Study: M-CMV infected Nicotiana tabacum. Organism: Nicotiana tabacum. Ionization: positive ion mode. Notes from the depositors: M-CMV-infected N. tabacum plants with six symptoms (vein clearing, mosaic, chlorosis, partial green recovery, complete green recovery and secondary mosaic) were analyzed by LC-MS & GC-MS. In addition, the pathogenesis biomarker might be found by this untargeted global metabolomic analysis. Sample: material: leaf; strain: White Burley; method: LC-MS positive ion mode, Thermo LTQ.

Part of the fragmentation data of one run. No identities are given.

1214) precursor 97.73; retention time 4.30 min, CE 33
54.82;26, 68.98;38, 97.92;1000

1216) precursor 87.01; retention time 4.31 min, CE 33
69.05;8, 70.00;5, 86.91;1000

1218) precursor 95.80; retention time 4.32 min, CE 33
66.92;4, 68.95;1, 73.89;3, 95.78;1000

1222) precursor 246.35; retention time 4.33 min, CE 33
87.88;136, 101.92;123, 106.01;162, 202.19;61, 228.23;1000,
229.14;164

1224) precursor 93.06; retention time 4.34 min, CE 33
60.75;38, 64.03;9, 93.04;1000

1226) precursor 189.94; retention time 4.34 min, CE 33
156.91;45, 171.08;91, 172.93;1000

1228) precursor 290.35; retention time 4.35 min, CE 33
228.35;1000, 229.34;126, 272.29;120

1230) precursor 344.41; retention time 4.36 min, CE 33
222.11;76, 223.22;247, 237.12;607, 238.14;104, 300.37;71,
314.23;63, 327.26;124, 328.39;756, 329.41;1000, 330.35;219

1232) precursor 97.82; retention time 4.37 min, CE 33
68.96;21, 69.91;14, 80.07;1, 94.95;6, 97.81;1000

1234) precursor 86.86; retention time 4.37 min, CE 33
68.99;11, 86.96;1000

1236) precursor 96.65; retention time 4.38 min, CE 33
95.87;1000, 96.82;707

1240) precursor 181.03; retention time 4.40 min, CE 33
94.89;53, 106.92;72, 121.10;52, 132.23;90, 132.99;595,
134.01;1000, 134.94;562, 138.99;49, 145.06;76, 162.92;699

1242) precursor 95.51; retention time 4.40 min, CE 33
94.82;624, 95.93;1000

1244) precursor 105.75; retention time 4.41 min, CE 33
60.00;29, 72.94;16, 86.95;23, 87.90;50, 88.86;9,
105.97;1000

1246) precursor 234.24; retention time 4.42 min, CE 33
216.17;1000, 217.17;66

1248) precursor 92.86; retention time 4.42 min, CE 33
64.01;7, 92.94;1000

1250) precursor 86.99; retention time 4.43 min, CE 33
85.91;713, 86.91;1000

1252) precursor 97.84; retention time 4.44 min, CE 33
68.85;17, 79.07;7, 94.94;14, 97.92;1000

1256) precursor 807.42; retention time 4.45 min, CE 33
613.35;270, 645.35;131, 652.40;41, 684.33;49, 775.38;1000

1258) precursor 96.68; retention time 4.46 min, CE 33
95.89;1000, 96.94;805

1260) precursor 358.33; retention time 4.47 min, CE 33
222.21;35, 237.25;259, 238.29;36, 251.23;142, 313.57;60,
314.34;54, 341.84;104, 342.48;1000, 343.41;733, 344.34;119

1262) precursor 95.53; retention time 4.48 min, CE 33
94.95;1000

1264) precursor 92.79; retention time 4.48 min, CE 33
60.86;40, 72.93;11, 92.91;1000

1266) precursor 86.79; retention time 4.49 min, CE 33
69.00;11, 86.99;1000

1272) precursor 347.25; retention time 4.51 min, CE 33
329.40;180, 330.22;1000

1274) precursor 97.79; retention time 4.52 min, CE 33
54.65;12, 68.87;14, 70.06;8, 97.97;1000

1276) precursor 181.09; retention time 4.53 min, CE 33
132.17;50, 133.09;656, 134.04;1000, 135.10;229, 149.00;42,
160.90;28, 162.00;43, 163.08;247, 164.10;23

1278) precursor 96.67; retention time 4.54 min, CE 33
96.01;1000, 97.01;581

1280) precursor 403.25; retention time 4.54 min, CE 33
190.18;200, 234.02;640, 313.20;160, 356.38;85, 357.34;679,
358.31;163, 359.36;229, 384.34;136, 385.30;1000, 386.43;181

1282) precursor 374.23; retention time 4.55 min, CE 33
235.06;129, 252.43;25, 253.17;52, 339.02;74, 357.00;1000,
358.37;38

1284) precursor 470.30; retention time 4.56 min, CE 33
453.36;1000

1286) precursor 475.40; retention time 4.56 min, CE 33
215.06;146, 339.29;160, 347.28;226, 431.28;689, 432.29;248,
435.96;218, 450.50;138, 457.49;1000, 458.59;347, 466.12;136

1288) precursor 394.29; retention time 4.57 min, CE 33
191.14;109, 209.14;866, 376.99;1000

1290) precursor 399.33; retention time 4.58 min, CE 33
281.11;301, 309.36;372, 338.83;240, 339.46;391, 352.74;342,
355.34;381, 363.03;425, 380.34;443, 381.19;1000, 382.29;323

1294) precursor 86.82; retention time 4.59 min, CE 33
85.96;767, 87.00;1000

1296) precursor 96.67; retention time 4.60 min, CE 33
54.90;8, 68.92;19, 96.95;1000

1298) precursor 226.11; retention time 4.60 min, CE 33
209.13;1000

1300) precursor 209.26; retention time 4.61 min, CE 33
133.07;122, 134.05;1000, 135.07;897, 136.10;175

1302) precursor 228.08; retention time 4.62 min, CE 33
210.01;1000, 211.14;45

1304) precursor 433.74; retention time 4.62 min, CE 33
321.22;302, 369.34;252, 387.36;361, 397.38;316, 401.19;395,
404.51;277, 406.46;298, 414.28;523, 415.37;1000, 416.38;583

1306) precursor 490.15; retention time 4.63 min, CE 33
473.25;1000

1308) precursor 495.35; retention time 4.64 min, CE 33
327.28;1000, 328.36;407, 354.86;196, 419.98;170, 420.86;208,
438.48;165, 460.49;171, 476.74;434, 477.37;954, 478.41;416

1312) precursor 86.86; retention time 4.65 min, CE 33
68.88;6, 69.93;7, 86.91;1000

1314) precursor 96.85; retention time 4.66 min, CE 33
54.97;6, 68.98;14, 96.90;1000

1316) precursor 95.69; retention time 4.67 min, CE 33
94.93;477, 95.83;1000

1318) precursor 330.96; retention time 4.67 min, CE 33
122.03;102, 257.33;342, 267.19;100, 285.34;117, 295.43;176,
298.22;243, 299.17;107, 312.28;297, 313.29;1000, 314.20;294

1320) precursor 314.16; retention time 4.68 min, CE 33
133.02;61, 133.96;399, 134.95;572, 191.26;113, 191.99;1000,
193.05;404, 194.15;36, 282.22;65

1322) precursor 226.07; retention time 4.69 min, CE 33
104.92;23, 158.90;68, 179.18;29, 193.02;46, 207.16;73,
208.19;143, 209.16;1000

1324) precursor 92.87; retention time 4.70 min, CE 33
60.95;101, 64.04;10, 90.82;12, 92.99;1000

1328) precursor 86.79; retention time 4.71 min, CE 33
59.03;1, 68.88;7, 69.89;7, 86.83;1000

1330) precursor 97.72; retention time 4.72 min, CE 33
54.87;22, 68.99;30, 97.87;1000

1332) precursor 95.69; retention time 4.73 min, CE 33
94.98;537, 95.88;1000

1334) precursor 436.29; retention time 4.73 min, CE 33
401.24;1000, 403.26;30, 417.39;33, 419.12;689

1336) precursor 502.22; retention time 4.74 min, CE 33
229.20;82, 259.37;48, 269.30;337, 287.29;1000, 304.63;64,
305.25;138, 449.38;140, 466.60;47, 483.77;58, 484.61;56

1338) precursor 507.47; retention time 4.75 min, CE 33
203.11;172, 309.30;60, 327.41;1000, 328.36;228, 329.43;295,
330.52;50, 460.47;317, 461.45;223, 489.43;209, 490.49;75

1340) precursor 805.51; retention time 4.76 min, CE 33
490.43;23, 611.43;719, 643.41;1000, 773.01;265, 773.64;728,
774.60;21

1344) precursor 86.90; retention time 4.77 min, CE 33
68.91;6, 69.97;4, 86.82;1000

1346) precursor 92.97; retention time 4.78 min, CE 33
60.86;55, 64.03;13, 73.92;13, 92.92;1000

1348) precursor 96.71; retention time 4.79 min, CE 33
95.95;1000, 96.91;668

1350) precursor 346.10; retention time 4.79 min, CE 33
155.02;276, 172.88;1000, 195.19;30, 212.99;135, 257.31;44,
275.41;487, 293.17;709, 310.48;111, 311.22;415, 328.37;51

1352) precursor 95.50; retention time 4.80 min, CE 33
95.12;732, 95.95;1000

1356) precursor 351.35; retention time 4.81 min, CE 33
235.03;317, 236.07;31, 253.35;102, 263.09;33, 281.18;451,
282.23;34, 315.40;76, 333.23;1000, 334.25;212

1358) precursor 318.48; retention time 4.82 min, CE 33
256.36;1000, 257.35;166, 300.40;108, 301.43;21

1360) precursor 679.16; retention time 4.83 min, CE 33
235.25;22, 315.41;23, 333.40;41, 351.34;1000, 660.41;20,
661.59;71

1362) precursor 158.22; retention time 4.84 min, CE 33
56.95;18, 90.80;20, 101.89;689, 102.89;25, 116.13;49,
138.90;22, 158.14;1000

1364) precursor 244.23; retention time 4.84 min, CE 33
226.24;1000

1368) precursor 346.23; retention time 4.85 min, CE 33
154.93;277, 172.98;1000, 195.15;40, 212.92;340, 257.31;45,
275.32;508, 293.25;833, 311.05;745, 328.37;35, 329.34;34

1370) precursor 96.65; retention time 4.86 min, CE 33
95.86;1000, 96.93;513

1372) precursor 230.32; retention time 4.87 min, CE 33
176.13;72, 193.51;28, 194.11;149, 211.10;65, 212.15;1000,
213.25;214

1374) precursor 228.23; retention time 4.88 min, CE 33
94.97;35, 96.94;33, 109.06;39, 147.08;26, 151.04;38,
175.12;566, 193.19;1000, 210.11;376, 211.13;769, 212.08;25

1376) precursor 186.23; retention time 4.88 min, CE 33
56.80;692, 70.99;1000, 84.92;567, 98.95;75, 110.03;93,
113.05;25, 153.83;22, 167.08;136, 168.08;82, 169.09;169

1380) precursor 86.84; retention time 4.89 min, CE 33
68.90;8, 86.92;1000

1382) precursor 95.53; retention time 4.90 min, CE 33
94.97;463, 95.91;1000

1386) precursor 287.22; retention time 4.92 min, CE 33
145.10;70, 159.17;52, 173.20;52, 199.14;59, 213.14;116,
227.16;81, 229.20;141, 231.29;44, 268.43;237, 269.25;1000

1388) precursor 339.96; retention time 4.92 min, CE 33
242.25;103, 284.39;108, 302.23;204, 303.22;441, 304.32;175,
307.22;158, 320.57;374, 321.40;1000, 322.33;438, 323.23;278

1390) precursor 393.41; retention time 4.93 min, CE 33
361.41;1000, 362.37;211

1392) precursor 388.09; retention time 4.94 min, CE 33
241.11;134, 269.22;195, 287.06;406, 341.34;112, 351.32;386,
352.25;137, 355.10;157, 369.34;1000, 370.42;438, 371.34;374

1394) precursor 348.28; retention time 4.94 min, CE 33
155.03;39, 173.16;97, 195.17;143, 212.92;1000, 295.21;223,
313.07;130

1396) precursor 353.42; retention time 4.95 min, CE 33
195.17;30, 235.20;349, 235.91;29, 253.23;106, 317.25;84,
318.52;26, 325.29;239, 326.18;43, 335.23;1000, 336.30;170

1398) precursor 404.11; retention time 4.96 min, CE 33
387.23;1000

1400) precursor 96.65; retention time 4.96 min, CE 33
55.02;9, 96.89;1000

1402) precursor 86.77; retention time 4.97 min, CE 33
68.92;7, 86.89;1000

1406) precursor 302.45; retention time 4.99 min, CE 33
87.86;22, 102.06;63, 105.97;89, 258.43;55, 284.32;1000,
285.38;206

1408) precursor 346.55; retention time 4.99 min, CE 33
284.37;1000, 285.32;207, 328.42;115, 329.40;41

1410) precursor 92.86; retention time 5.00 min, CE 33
60.95;168, 73.90;12, 85.77;12, 92.78;1000

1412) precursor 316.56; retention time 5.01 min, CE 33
105.91;1000, 107.02;36, 254.30;29, 256.27;37, 261.06;31,
280.39;212, 281.28;31, 297.14;36, 298.35;673, 299.31;174

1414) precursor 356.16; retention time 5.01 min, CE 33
195.14;145, 196.59;151, 197.24;1000, 267.31;143, 303.50;141,
321.27;327, 325.33;234, 337.33;542, 338.15;769, 339.36;149

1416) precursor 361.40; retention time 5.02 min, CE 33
219.02;920, 220.20;101, 298.50;26, 314.70;20, 315.38;29,
325.44;30, 343.18;1000, 344.31;219

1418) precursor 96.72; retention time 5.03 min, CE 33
55.03;7, 68.88;8, 96.89;1000

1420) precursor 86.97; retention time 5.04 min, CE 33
68.99;6, 86.93;1000

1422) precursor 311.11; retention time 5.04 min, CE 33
237.10;335, 255.15;447, 293.09;1000

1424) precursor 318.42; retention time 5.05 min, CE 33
175.16;64, 253.26;116, 261.25;44, 271.15;568, 272.30;114,
282.31;407, 283.39;98, 299.32;152, 300.38;1000, 301.34;148

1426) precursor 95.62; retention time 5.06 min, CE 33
94.91;334, 95.87;1000

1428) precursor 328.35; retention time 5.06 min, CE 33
257.19;46, 275.35;753, 293.16;1000, 310.25;31

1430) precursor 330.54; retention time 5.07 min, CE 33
101.94;34, 105.88;52, 276.30;121, 277.31;21, 286.42;55,
293.66;65, 294.32;191, 295.38;32, 312.43;1000, 313.40;242

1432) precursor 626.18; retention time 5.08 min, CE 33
239.05;69, 253.16;47, 327.03;26, 340.86;179, 428.32;170,
428.95;1000, 464.30;39

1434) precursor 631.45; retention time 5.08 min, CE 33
381.29;48, 469.38;1000, 470.45;188

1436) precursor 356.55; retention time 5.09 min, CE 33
106.07;31, 197.00;23, 294.43;28, 303.33;22, 311.31;22,
312.43;61, 321.07;29, 337.30;33, 338.46;1000, 339.51;291

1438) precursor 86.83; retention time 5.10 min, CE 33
68.94;5, 86.84;1000

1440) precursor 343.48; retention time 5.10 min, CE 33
189.02;354, 190.26;40, 245.39;48, 259.06;39, 283.41;661,
307.32;76, 311.42;53, 324.66;146, 325.30;1000, 326.32;338

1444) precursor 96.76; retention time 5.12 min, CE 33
95.88;1000, 96.87;299

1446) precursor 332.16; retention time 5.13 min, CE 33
148.94;121, 314.97;1000

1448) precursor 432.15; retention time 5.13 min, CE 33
415.22;1000

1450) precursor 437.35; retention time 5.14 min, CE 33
209.11;31, 243.19;32, 259.27;32, 303.16;1000, 304.26;170,
377.24;41, 378.33;22, 407.33;103, 419.14;377, 420.26;40

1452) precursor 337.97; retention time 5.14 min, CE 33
201.18;125, 249.30;158, 273.30;184, 291.20;303, 292.02;168,
303.26;563, 305.26;398, 319.20;1000, 320.29;288, 321.47;709

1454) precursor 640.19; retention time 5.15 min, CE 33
253.11;84, 341.09;75, 354.90;104, 442.27;102, 443.00;1000,
478.18;55

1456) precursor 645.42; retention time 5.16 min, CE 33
381.39;38, 395.27;20, 483.31;1000, 484.37;219

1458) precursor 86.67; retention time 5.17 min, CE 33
68.96;1, 69.98;1, 86.83;1000

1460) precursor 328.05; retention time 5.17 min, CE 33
155.15;148, 171.13;65, 173.03;145, 235.09;101, 239.19;157,
257.39;140, 275.21;1000, 292.66;55, 293.31;294, 310.27;47

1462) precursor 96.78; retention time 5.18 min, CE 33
95.88;1000, 97.02;336

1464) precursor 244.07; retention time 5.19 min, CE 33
151.14;41, 153.10;153, 190.99;1000, 207.39;37, 208.14;80,
209.29;85, 225.25;92, 225.98;209, 227.16;51

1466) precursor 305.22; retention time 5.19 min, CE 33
163.16;139, 181.17;42, 187.13;36, 199.11;57, 229.26;337,
247.25;27, 269.31;277, 286.37;144, 287.15;1000, 287.98;67

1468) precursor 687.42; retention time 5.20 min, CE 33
227.09;21, 381.31;76, 395.35;38, 483.28;1000, 484.40;227,
585.34;25

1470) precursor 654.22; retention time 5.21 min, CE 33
253.17;97, 354.85;185, 456.25;72, 457.01;1000, 492.19;39

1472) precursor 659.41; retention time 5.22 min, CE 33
395.35;69, 497.38;1000, 498.43;222, 557.36;26

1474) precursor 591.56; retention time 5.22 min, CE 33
165.00;124, 219.41;93, 277.25;126, 317.41;104, 343.66;135,
428.48;927, 429.50;1000, 505.53;206, 548.88;105, 559.58;145

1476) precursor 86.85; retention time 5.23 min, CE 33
86.02;148, 86.94;1000

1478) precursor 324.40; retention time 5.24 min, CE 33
99.94;264, 112.94;85, 221.37;105, 280.33;112, 286.39;108,
287.40;221, 288.40;193, 305.43;423, 306.29;1000, 307.42;130
